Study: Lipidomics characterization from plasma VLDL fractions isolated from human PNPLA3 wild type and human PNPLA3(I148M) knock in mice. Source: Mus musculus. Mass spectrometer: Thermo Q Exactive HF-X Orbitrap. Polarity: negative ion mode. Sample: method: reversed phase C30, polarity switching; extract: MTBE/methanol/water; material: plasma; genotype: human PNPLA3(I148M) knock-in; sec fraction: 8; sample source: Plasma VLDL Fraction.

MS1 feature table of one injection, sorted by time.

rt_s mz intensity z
745 590.8985 7.3e4 -
745 202.9178 6.7e4 -
745 242.1765 1.1e5 -
745 317.0968 9.5e4 -
745 311.0477 6.3e4 -
746 554.9387 6.3e4 -
747 249.1163 9.9e4 -
747 245.9889 7.7e4 -
748 249.0142 9.1e4 -
748 200.9189 6.0e4 -
749 640.8106 6.8e4 -
750 219.0984 8.2e4 -
750 325.1845 7.6e4 -
750 229.0082 5.0e4 -
752 231.0483 6.0e4 -
753 582.8831 7.2e4 -
753 278.1110 7.5e4 -
753 294.9537 6.8e4 -
754 259.9359 7.9e4 -
754 439.4159 7.8e4 -
754 453.4316 6.5e4 -
757 312.9111 1.9e5 -
757 562.8744 1.1e5 -
757 250.9805 1.1e5 -
758 350.8676 1.7e5 -
758 534.9316 7.4e4 -
758 756.9453 7.2e4 -
759 249.9638 1.0e5 -
759 287.0986 7.2e4 -
760 231.1101 6.7e4 -
761 610.8427 8.7e4 -
761 301.5262 6.6e4 -
762 590.8976 7.8e4 -
762 582.9092 6.2e4 -
762 304.9144 5.9e4 -
762 248.7300 9.6e4 -
762 287.0693 5.1e4 -
763 649.5533 1.2e5 1
763 243.0605 6.3e4 -
764 582.8818 8.2e4 -
766 232.9319 7.3e4 -
766 290.1196 7.2e4 -
766 372.1274 6.7e4 -
768 562.8744 1.0e5 -
769 735.5820 6.4e4 -
769 616.8703 5.6e4 -
769 466.9446 7.3e4 -
770 249.0233 1.6e5 -
770 325.1843 9.4e4 -
770 540.8575 6.7e4 -
771 249.9639 1.6e5 -
771 249.0103 1.2e5 -
771 701.5851 1.1e5 -
771 250.1600 1.1e5 -
771 353.9546 1.0e5 -
771 838.9476 9.3e4 -
771 262.9896 7.6e4 -
771 287.0697 5.1e4 -
772 802.5614 1.0e5 -
772 362.9416 9.7e4 -
772 304.9144 9.1e4 -
772 294.9538 7.8e4 -
772 453.4317 7.1e4 -
772 237.0757 7.1e4 -
773 247.7949 1.0e5 -
775 249.9640 8.8e4 -
776 393.9438 9.0e4 -
776 384.9484 7.8e4 -
776 467.9480 5.1e4 -
777 290.1195 6.8e4 -
777 228.9053 5.4e4 -
778 288.9365 7.1e4 -
779 337.9063 1.4e5 -
779 248.7297 9.8e4 -
779 300.0820 5.6e4 -
779 209.1542 4.2e4 -
780 248.8300 1.1e5 -
781 514.8937 1.0e5 -
781 399.9601 7.2e4 -
781 200.9190 6.3e4 -
781 212.9648 5.3e4 -
782 452.9231 1.3e5 -
782 735.5830 7.3e4 -
783 346.9974 1.0e5 -
783 306.9193 7.3e4 -
783 453.4316 5.9e4 -
784 403.0932 1.3e5 -
784 414.9847 5.9e4 -
784 301.5267 5.8e4 -
786 248.9371 1.7e5 -
786 232.9318 1.2e5 -
786 838.9494 9.4e4 -
787 350.8676 1.9e5 -
787 314.9094 7.4e4 -
788 562.8748 1.8e5 -
788 608.8464 1.8e5 -
788 236.9298 1.3e5 -
788 278.1110 6.6e4 -
788 840.9458 6.6e4 -
789 249.9638 1.5e5 -
789 770.9615 1.0e5 -
789 243.0604 9.0e4 -
789 218.0780 8.0e4 -
790 618.8679 1.9e5 -
790 224.8734 1.4e5 -
790 624.8593 1.2e5 -
790 534.9320 1.0e5 -
791 516.9191 2.0e5 -
791 369.1032 2.0e5 -
791 550.9453 1.2e5 -
791 224.8686 1.1e5 -
791 355.0874 1.1e5 -
791 652.8291 1.1e5 -
791 331.1129 9.6e4 -
791 249.1179 9.3e4 -
791 325.1844 8.8e4 -
791 219.0984 8.6e4 -
791 610.8431 8.6e4 -
791 358.0863 8.0e4 -
791 540.9236 7.9e4 -
791 397.3687 6.7e4 -
791 460.8918 6.2e4 -
791 343.1240 2.0e5 -
791 470.9393 1.7e5 -
791 554.8742 1.5e5 -
791 550.8805 1.4e5 -
791 443.1512 1.4e5 -
791 927.5634 1.3e5 -
791 881.6200 1.2e5 -
791 482.9578 1.2e5 -
791 507.2076 1.1e5 -
791 456.8979 6.5e4 -
792 787.5770 1.6e5 1
792 303.9141 1.3e5 -
792 793.6304 9.9e4 -
792 616.8695 9.7e4 -
792 556.8709 9.3e4 -
792 386.1300 9.0e4 -
792 690.9553 7.2e4 -
792 427.9718 7.0e4 -
792 383.1191 5.3e4 -
792 415.1579 4.6e4 -
793 552.8771 2.0e5 -
793 536.9297 1.8e5 -
793 880.6174 1.2e5 -
793 466.9448 1.1e5 2
793 508.8940 8.9e4 -
793 362.8760 8.8e4 -
793 216.1177 8.4e4 -
793 548.8827 7.7e4 -
793 522.9105 7.6e4 -
793 492.8561 6.6e4 -
793 400.1088 6.6e4 -
793 573.8918 6.6e4 -
793 209.1542 6.5e4 -
793 411.3851 6.5e4 -
793 710.6517 5.1e4 -
794 472.9364 1.1e5 -
794 253.1446 1.1e5 -
794 290.1194 1.0e5 -
794 455.1517 1.0e5 -
794 640.8102 9.6e4 -
794 590.8980 9.3e4 -
794 457.1673 9.2e4 -
794 453.4319 8.8e4 -
794 855.5642 8.1e4 -
794 995.5514 6.8e4 -
794 346.9974 5.6e4 -
795 737.5830 1.8e5 1
795 538.8612 1.8e5 -
795 1001.5676 1.4e5 1
795 540.8583 1.4e5 -
795 536.8644 1.3e5 -
795 688.9586 1.2e5 -
795 458.8949 1.0e5 -
795 287.0695 9.9e4 -
795 490.8589 9.0e4 -
795 427.1563 8.3e4 -
795 341.1083 7.4e4 -
795 864.5875 7.3e4 -
795 230.0975 7.2e4 -
795 301.1148 7.2e4 -
795 485.1621 6.8e4 -
795 1069.5563 6.4e4 -
795 623.8648 5.7e4 -
796 506.8971 1.7e5 -
796 396.8915 1.2e5 -
796 300.0815 1.2e5 -
796 287.0985 1.2e5 -
796 299.9193 1.1e5 -
796 317.0968 1.1e5 -
796 514.9217 1.0e5 -
796 638.8129 9.8e4 -
796 311.1691 9.4e4 -
796 413.0907 9.0e4 -
796 486.9522 6.7e4 -
797 367.1351 1.4e5 -
797 552.9424 1.3e5 -
797 500.9065 1.2e5 -
797 602.8541 1.0e5 -
